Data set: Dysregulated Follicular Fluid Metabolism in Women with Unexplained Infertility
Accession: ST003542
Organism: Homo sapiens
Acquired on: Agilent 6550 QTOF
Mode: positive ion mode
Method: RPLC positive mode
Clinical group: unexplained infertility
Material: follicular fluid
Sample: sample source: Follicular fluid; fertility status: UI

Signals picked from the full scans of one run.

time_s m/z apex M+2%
592 532.368 6.6e3 -
592 498.411 6.6e3 -
592 487.336 5.7e3 -
592 671.390 5.6e3 -
592 463.337 4.9e3 -
592 485.319 4.7e3 -
592 415.141 4.5e3 -
592 484.391 4.5e3 -
592 576.402 4.5e3 -
592 386.347 4.5e3 -
592 513.349 4.3e3 -
592 518.433 3.8e3 -
592 964.583 3.4e3 -
592 293.282 3.3e3 -
592 474.369 3.3e3 -
596 167.033 1.4e4 -
596 486.447 1.4e4 -
596 336.323 1.3e4 -
596 381.275 1.3e4 -
596 463.375 1.3e4 -
596 422.320 1.3e4 -
596 535.394 1.2e4 -
596 324.324 1.1e4 -
596 376.319 1.1e4 -
596 493.388 9.2e3 -
596 325.310 8.3e3 -
596 489.352 8.0e3 -
596 715.414 7.2e3 -
596 986.655 6.9e3 -
596 312.359 6.6e3 -
596 493.832 6.3e3 -
596 266.283 5.7e3 -
596 558.432 5.3e3 -
596 662.267 5.1e3 -
596 405.333 5.1e3 -
596 430.375 4.5e3 -
596 445.327 4.2e3 -
596 309.240 3.7e3 -
599 163.038 1.3e4 -
599 951.524 1.3e4 -
599 537.415 1.1e4 -
599 416.364 9.2e3 -
599 580.452 8.6e3 -
599 714.385 8.6e3 -
599 980.590 8.0e3 -
599 515.367 7.3e3 -
599 467.376 7.0e3 -
599 309.314 7.0e3 -
599 500.424 6.7e3 -
599 533.378 6.4e3 -
599 293.245 5.8e3 -
599 377.335 5.7e3 -
599 732.442 5.6e3 -
599 441.329 5.4e3 -
599 515.845 5.0e3 -
599 516.361 4.5e3 -
599 309.276 4.1e3 -
602 469.327 1.2e4 -
602 776.468 8.5e3 -
602 446.371 8.2e3 -
602 448.349 6.8e3 -
602 429.330 6.1e3 -
602 559.392 5.5e3 -
602 191.178 3.5e3 -
605 303.303 1.1e4 -
605 759.442 9.2e3 -
605 443.390 9.0e3 -
605 528.421 8.1e3 -
605 471.343 7.6e3 -
605 459.342 7.2e3 -
605 395.350 6.9e3 -
605 389.374 5.8e3 -
605 268.262 5.0e3 -
605 205.157 4.1e3 -
608 582.468 1.4e4 -
608 495.404 1.3e4 -
608 431.348 1.3e4 -
608 820.494 1.3e4 -
608 473.315 1.3e4 -
608 502.405 1.1e4 -
608 541.384 1.1e4 -
608 803.468 9.9e3 -
608 518.385 9.8e3 -
608 526.443 9.6e3 -
608 473.357 9.2e3 -
608 444.437 9.1e3 -
608 572.482 7.9e3 -
608 441.372 7.6e3 -
608 207.173 6.3e3 -
608 468.398 6.0e3 -
608 483.371 5.9e3 -
608 392.359 5.5e3 -
608 117.069 4.2e3 -
612 494.416 1.5e4 -
612 482.415 1.4e4 -
612 395.383 1.3e4 -
612 450.360 1.2e4 -
612 326.375 1.2e4 -
612 562.430 1.1e4 -
612 543.398 1.1e4 -
612 115.054 1.1e4 -
612 847.494 1.1e4 -
612 891.520 1.0e4 -
612 404.355 9.4e3 -
612 419.233 9.0e3 -
612 308.293 8.7e3 -
612 456.402 8.5e3 -
612 812.625 8.4e3 -
612 128.061 8.4e3 -
612 572.446 8.2e3 -
612 454.419 8.0e3 -
612 493.393 7.9e3 -
612 363.170 7.7e3 -
612 332.228 6.4e3 -
612 377.374 6.3e3 -
612 363.322 6.3e3 -
612 421.269 6.1e3 -
612 145.100 5.6e3 -
612 587.425 5.4e3 -
612 499.367 4.2e3 -
615 529.422 1.4e4 -
615 654.526 1.4e4 -
615 447.379 1.4e4 -
615 158.153 1.4e4 -
615 584.258 1.3e4 -
615 109.101 1.1e4 -
615 569.414 1.1e4 -
615 353.340 1.1e4 -
615 163.147 1.0e4 -
615 479.405 1.0e4 -
615 324.215 1.0e4 -
615 461.359 9.6e3 -
615 634.499 8.8e3 -
615 389.338 8.7e3 -
615 608.481 8.6e3 -
615 102.127 8.2e3 -
615 352.355 8.1e3 -
615 528.456 8.0e3 -
615 181.158 7.6e3 -
615 935.546 7.6e3 -
615 497.426 7.5e3 -
615 476.406 6.8e3 -
615 455.345 6.8e3 -
615 535.455 6.7e3 -
615 199.168 6.6e3 -
615 415.209 6.6e3 -
615 788.605 6.1e3 -
615 443.346 6.0e3 -
615 149.132 5.6e3 -
615 143.001 5.0e3 -
615 205.085 4.8e3 -
618 616.467 1.4e4 -
618 478.389 1.4e4 -
618 445.364 1.3e4 -
618 457.362 1.3e4 -
618 996.599 1.3e4 -
618 498.447 1.2e4 -
618 277.215 1.2e4 -
618 223.168 1.2e4 -
618 508.434 1.1e4 -
618 119.085 1.1e4 -
618 633.464 1.0e4 -
618 275.162 9.9e3 -
618 554.475 9.8e3 -
618 546.429 9.7e3 -
618 655.521 9.7e3 -
618 470.256 9.2e3 -
618 295.225 9.1e3 -
618 556.450 8.7e3 -
618 554.436 8.1e3 -
618 461.393 7.0e3 -
618 439.373 6.9e3 -
618 189.162 6.6e3 -
618 444.398 5.8e3 -
618 832.632 5.5e3 -
618 109.064 5.5e3 -
618 131.085 5.3e3 -
618 390.353 4.5e3 -
618 177.163 4.3e3 -
618 159.116 4.3e3 -
621 548.458 1.4e4 -
621 432.236 1.3e4 -
621 672.533 1.2e4 -
621 484.431 1.2e4 -
621 684.557 1.1e4 -
621 611.494 1.0e4 -
621 613.438 9.0e3 -
621 571.430 8.4e3 -
621 261.219 8.0e3 -
621 161.131 8.0e3 -
621 667.529 7.4e3 -
621 135.116 7.3e3 -
621 487.412 7.2e3 -
621 123.116 7.0e3 -
621 588.441 6.7e3 -
621 502.442 6.3e3 -
621 556.487 6.0e3 -
621 424.372 5.7e3 -
621 445.398 5.0e3 -
621 179.142 4.9e3 -
621 662.474 4.7e3 -
624 299.256 1.5e4 -
624 253.251 1.4e4 -
624 600.471 1.4e4 -
624 716.556 1.3e4 -
624 600.513 1.3e4 -
624 772.607 1.2e4 -
624 654.559 1.1e4 -
624 728.581 1.0e4 -
624 760.585 9.5e3 -
624 635.463 9.1e3 -
624 449.393 8.7e3 -
624 459.377 8.5e3 -
624 493.347 8.2e3 -
624 510.444 8.0e3 -
624 274.272 7.9e3 -
624 744.579 6.9e3 -
624 133.100 6.6e3 -
624 147.116 6.3e3 -
624 527.400 5.7e3 -
624 175.147 5.6e3 -
624 121.101 5.5e3 -
624 463.407 5.4e3 -
624 387.178 4.6e3 -
627 816.633 1.3e4 -
627 469.360 1.3e4 -
627 601.473 1.3e4 -
627 860.659 1.2e4 -
627 472.434 1.1e4 -
627 582.504 1.0e4 -
627 453.401 9.9e3 -
627 588.511 9.7e3 -
627 804.614 7.8e3 -
627 428.388 7.4e3 -
627 669.492 7.1e3 -
627 255.230 5.2e3 -
627 860.599 4.9e3 -
630 608.516 1.4e4 -
630 695.506 1.3e4 -
630 904.686 9.8e3 -
630 484.466 9.4e3 -
630 553.478 9.2e3 -
630 696.571 8.7e3 -
630 368.386 7.9e3 -
630 948.712 7.8e3 -
630 848.638 6.4e3 -
630 668.548 6.4e3 -
630 686.538 5.8e3 -
630 396.417 5.3e3 -
633 722.544 1.3e4 -
633 518.487 1.0e4 -
633 698.582 1.0e4 -
633 536.466 1.0e4 -
633 630.560 8.9e3 -
633 606.450 7.4e3 -
633 844.610 7.2e3 -
633 536.496 6.8e3 -
633 992.737 6.3e3 -
633 607.448 6.2e3 -
633 410.432 6.0e3 -
633 489.461 5.8e3 -
633 688.600 5.5e3 -
633 496.873 4.8e3 -
633 671.479 4.7e3 -
633 137.095 4.0e3 -
633 585.521 4.0e3 -
636 656.574 1.4e4 -
636 680.572 1.2e4 -
636 581.447 7.4e3 -
636 582.404 6.8e3 -
636 755.480 6.5e3 -
636 424.448 6.4e3 -
636 540.899 5.8e3 -
636 630.488 5.6e3 -
636 494.323 5.0e3 -
636 629.461 5.0e3 -
636 664.534 4.8e3 -
636 581.396 4.5e3 -
639 538.479 1.3e4 -
639 566.407 1.3e4 -
639 564.495 1.2e4 -
639 711.538 1.1e4 -
639 519.476 1.1e4 -
639 609.550 1.1e4 -
639 565.400 1.0e4 -
639 830.551 9.6e3 -
639 509.500 9.0e3 -
639 606.536 7.4e3 -
639 264.266 7.2e3 -
639 345.207 7.0e3 -
639 502.492 6.4e3 -
639 744.563 6.2e3 -
639 854.561 6.0e3 -
639 856.567 5.6e3 -
639 584.925 5.6e3 -
639 651.475 5.4e3 -
639 547.468 5.2e3 -
639 635.519 4.2e3 -
639 631.489 4.0e3 -
639 628.950 3.9e3 -
639 681.493 3.8e3 -
642 549.407 1.3e4 -
642 788.538 1.2e4 -
642 551.421 1.2e4 -
642 812.540 1.0e4 -
642 658.591 9.6e3 -
642 608.462 9.0e3 -
642 227.199 9.0e3 -
642 796.607 7.6e3 -
642 540.531 6.3e3 -
642 739.520 5.9e3 -
642 837.546 3.8e3 -
642 824.637 3.3e3 -
642 884.660 3.3e3 -
646 452.479 1.3e4 -
646 840.567 1.1e4 -
646 820.547 9.6e3 -
646 822.558 9.5e3 -
646 721.574 9.1e3 -
646 685.559 8.8e3 -
646 379.352 7.2e3 -
646 281.293 6.5e3 -
646 747.575 6.2e3 -
646 802.583 6.2e3 -
646 124.999 5.4e3 -
646 858.580 5.2e3 -
646 763.508 2.9e3 -
649 800.574 1.3e4 -
649 540.495 9.6e3 -
649 753.581 8.4e3 -
649 824.574 7.7e3 -
649 842.584 7.4e3 -
649 803.595 5.6e3 -
649 466.494 4.9e3 -
649 636.549 4.3e3 -
649 786.504 4.1e3 -
649 819.586 3.6e3 -
649 468.474 3.1e3 -
649 866.585 2.8e3 -
649 255.230 2.6e3 -
652 700.524 1.3e4 -
652 718.536 1.1e4 -
652 599.499 9.5e3 -
652 722.523 7.4e3 -
652 610.620 7.1e3 -
652 779.597 6.8e3 -
652 623.499 6.3e3 -
652 826.590 6.0e3 -
652 607.387 5.6e3 -
652 638.566 4.8e3 -
652 625.514 3.6e3 -
652 662.565 3.5e3 -
652 364.259 2.5e3 -
652 801.639 2.4e3 -
652 803.653 2.2e3 -
652 283.261 1.7e3 -
652 829.600 1.4e3 -
652 379.296 1.3e3 -
655 805.614 1.0e4 -
655 601.514 6.3e3 -
655 828.547 4.9e3 -
655 549.483 4.5e3 -
655 617.509 3.8e3 -
655 494.525 3.3e3 -
655 337.271 3.0e3 -
655 855.570 2.7e3 -
655 738.538 2.6e3 -
655 442.350 2.6e3 -
655 664.580 1.7e3 -
657 551.498 2.8e3 -
657 339.286 2.7e3 -
657 281.225 1.6e3 -
657 593.593 1.6e3 -
657 619.524 1.5e3 -
657 651.530 1.5e3 -
663 508.541 1.0e4 -
663 577.514 9.0e3 -
663 627.530 6.7e3 -
663 299.235 2.4e3 -
663 407.382 1.3e3 -
667 790.568 9.4e3 -
667 438.500 2.2e3 -
667 579.526 1.1e3 -
667 630.613 8.4e2 -
667 626.416 6.7e2 -
670 466.531 1.2e4 -
670 341.302 5.8e2 -
670 854.622 4.0e2 -
673 536.572 4.5e3 -
673 816.584 2.4e3 -
673 480.546 1.6e3 -
673 887.559 1.5e3 -
678 773.586 8.4e3 -
678 476.479 7.6e2 -
678 316.307 5.4e2 -
678 634.643 4.4e2 -
681 818.601 1.2e4 -
681 463.445 1.0e4 7
681 508.577 2.5e3 -
688 504.510 2.8e3 -
